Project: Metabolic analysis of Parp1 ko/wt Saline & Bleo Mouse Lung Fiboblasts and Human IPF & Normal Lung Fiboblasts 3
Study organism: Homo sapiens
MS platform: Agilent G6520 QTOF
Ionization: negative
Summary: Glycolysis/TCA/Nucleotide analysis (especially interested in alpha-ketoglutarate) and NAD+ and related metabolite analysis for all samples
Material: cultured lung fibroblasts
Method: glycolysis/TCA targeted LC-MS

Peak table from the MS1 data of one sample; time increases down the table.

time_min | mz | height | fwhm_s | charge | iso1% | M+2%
18.46 | 132.936 | 1.0e3 | 46 | - | - | -
18.46 | 248.043 | 9.0e2 | 34 | - | - | -
18.46 | 345.084 | 6.8e2 | 18 | - | - | -
18.46 | 142.019 | 5.8e2 | 32 | - | - | -
18.47 | 400.006 | 8.7e2 | 9 | - | - | -
18.47 | 177.039 | 6.3e2 | 26 | - | - | -
18.47 | 92.927 | 5.9e2 | 81 | - | - | -
18.47 | 250.979 | 5.7e2 | 11 | - | - | -
18.49 | 435.979 | 9.6e2 | 9 | - | - | -
18.49 | 176.044 | 9.3e2 | 56 | - | - | -
18.49 | 234.922 | 8.5e2 | 25 | - | - | -
18.49 | 132.938 | 8.1e2 | 9 | - | - | -
18.49 | 255.821 | 6.9e2 | 13 | - | - | -
18.51 | 299.003 | 7.2e2 | 9 | - | - | -
18.51 | 420.007 | 5.7e2 | 12 | - | - | -
18.52 | 984.000 | 1.1e3 | 25 | - | - | -
18.52 | 168.836 | 6.8e2 | 25 | - | - | -
18.54 | 248.046 | 8.5e2 | 8 | - | - | -
18.54 | 178.842 | 8.2e2 | 15 | - | - | -
18.56 | 121.032 | 7.9e2 | 7 | - | - | -
18.56 | 284.262 | 6.9e2 | 7 | - | - | -
18.56 | 178.838 | 6.1e2 | 8 | - | - | -
18.56 | 479.138 | 5.9e2 | 11 | - | - | -
18.56 | 433.290 | 5.7e2 | 37 | - | - | -
18.57 | 346.123 | 1.5e3 | 11 | - | - | -
18.57 | 984.016 | 1.1e3 | 17 | - | - | -
18.57 | 339.028 | 6.1e2 | 44 | - | - | -
18.59 | 495.111 | 1.1e3 | 12 | - | - | -
18.59 | 285.099 | 1.0e3 | 81 | - | - | -
18.59 | 250.977 | 9.6e2 | 9 | - | - | -
18.59 | 152.936 | 8.2e2 | 18 | - | - | -
18.59 | 513.296 | 5.9e2 | 11 | - | - | -
18.61 | 155.946 | 5.7e2 | 26 | - | - | -
18.62 | 489.282 | 7.2e2 | 11 | - | - | -
18.66 | 288.908 | 1.1e3 | 47 | - | - | -
18.67 | 274.048 | 9.6e2 | 18 | - | - | -
18.67 | 325.014 | 9.4e2 | 14 | - | - | -
18.67 | 275.086 | 6.6e2 | 6 | - | - | -
18.67 | 168.911 | 5.7e2 | 56 | - | - | -
18.69 | 241.214 | 7.0e2 | 7 | - | - | -
18.69 | 209.932 | 6.9e2 | 5 | - | - | -
18.71 | 345.089 | 7.5e2 | 13 | - | - | -
18.74 | 116.970 | 1.2e3 | 33 | - | - | -
18.74 | 996.278 | 8.4e2 | 5 | - | - | -
18.74 | 176.984 | 6.9e2 | 35 | - | - | -
18.76 | 248.040 | 1.4e3 | 18 | - | - | -
18.76 | 285.101 | 9.6e2 | 16 | - | - | -
18.76 | 230.023 | 9.0e2 | 8 | - | - | -
18.76 | 129.090 | 7.8e2 | 12 | - | - | -
18.76 | 292.893 | 5.8e2 | 16 | - | - | -
18.76 | 327.016 | 5.7e2 | 7 | - | - | -
18.77 | 258.919 | 1.1e3 | 89 | - | - | -
18.77 | 317.097 | 7.3e2 | 13 | - | - | -
18.77 | 1034.989 | 6.1e2 | 82 | - | - | -
18.79 | 968.000 | 1.3e3 | 166 | - | - | -
18.79 | 984.005 | 1.3e3 | 41 | - | - | -
18.79 | 305.019 | 1.2e3 | 10 | - | - | -
18.79 | 939.994 | 1.1e3 | 4 | - | - | -
18.79 | 284.267 | 8.5e2 | 25 | - | - | -
18.79 | 142.019 | 8.4e2 | 11 | - | - | -
18.79 | 344.070 | 8.4e2 | 7 | - | - | -
18.79 | 257.820 | 8.2e2 | 11 | - | - | -
18.79 | 281.247 | 7.5e2 | 38 | - | - | -
18.79 | 693.970 | 7.5e2 | 22 | - | - | -
18.79 | 728.996 | 7.0e2 | 49 | - | - | -
18.79 | 1007.991 | 6.9e2 | 64 | - | - | -
18.79 | 978.976 | 6.4e2 | 54 | - | - | -
18.81 | 303.082 | 7.6e2 | 5 | - | - | -
18.81 | 336.899 | 7.0e2 | 28 | - | - | -
18.82 | 250.979 | 7.7e2 | 29 | - | - | -
18.82 | 121.032 | 6.5e2 | 17 | - | - | -
18.84 | 289.073 | 7.3e2 | 9 | - | - | -
18.86 | 194.905 | 1.1e3 | 18 | - | - | -
18.86 | 369.017 | 6.3e2 | 12 | - | - | -
18.86 | 299.001 | 6.0e2 | 9 | - | - | -
18.87 | 171.137 | 8.7e2 | 36 | - | - | -
18.87 | 287.911 | 5.6e2 | 33 | - | - | -
18.89 | 274.052 | 1.0e3 | 53 | - | - | -
18.89 | 263.054 | 6.9e2 | 7 | - | - | -
18.91 | 420.970 | 6.0e2 | 9 | - | - | -
18.92 | 299.081 | 7.7e2 | 14 | - | - | -
18.92 | 241.217 | 7.3e2 | 22 | - | - | -
18.94 | 234.919 | 7.5e2 | 42 | - | - | -
18.94 | 345.089 | 6.8e2 | 10 | - | - | -
18.96 | 470.253 | 9.0e2 | 51 | - | - | -
18.97 | 325.016 | 9.6e2 | 15 | - | - | -
19.01 | 246.889 | 8.3e2 | 8 | - | - | -
19.01 | 129.092 | 6.7e2 | 12 | - | - | -
19.01 | 312.908 | 6.0e2 | 37 | - | - | -
19.02 | 189.040 | 9.6e2 | 18 | - | - | -
19.02 | 330.916 | 8.9e2 | 13 | - | - | -
19.02 | 121.029 | 6.9e2 | 5 | - | - | -
19.02 | 172.831 | 6.3e2 | 18 | - | - | -
19.04 | 261.058 | 1.4e3 | 17 | 1 | 28 | -
19.05 | 296.999 | 1.2e3 | 11 | - | - | -
19.05 | 284.264 | 1.1e3 | 24 | - | - | -
19.05 | 274.048 | 1.1e3 | 11 | - | - | -
19.05 | 276.025 | 1.0e3 | 8 | - | - | -
19.07 | 136.889 | 1.4e3 | 26 | - | - | -
19.07 | 155.945 | 7.1e2 | 23 | - | - | -
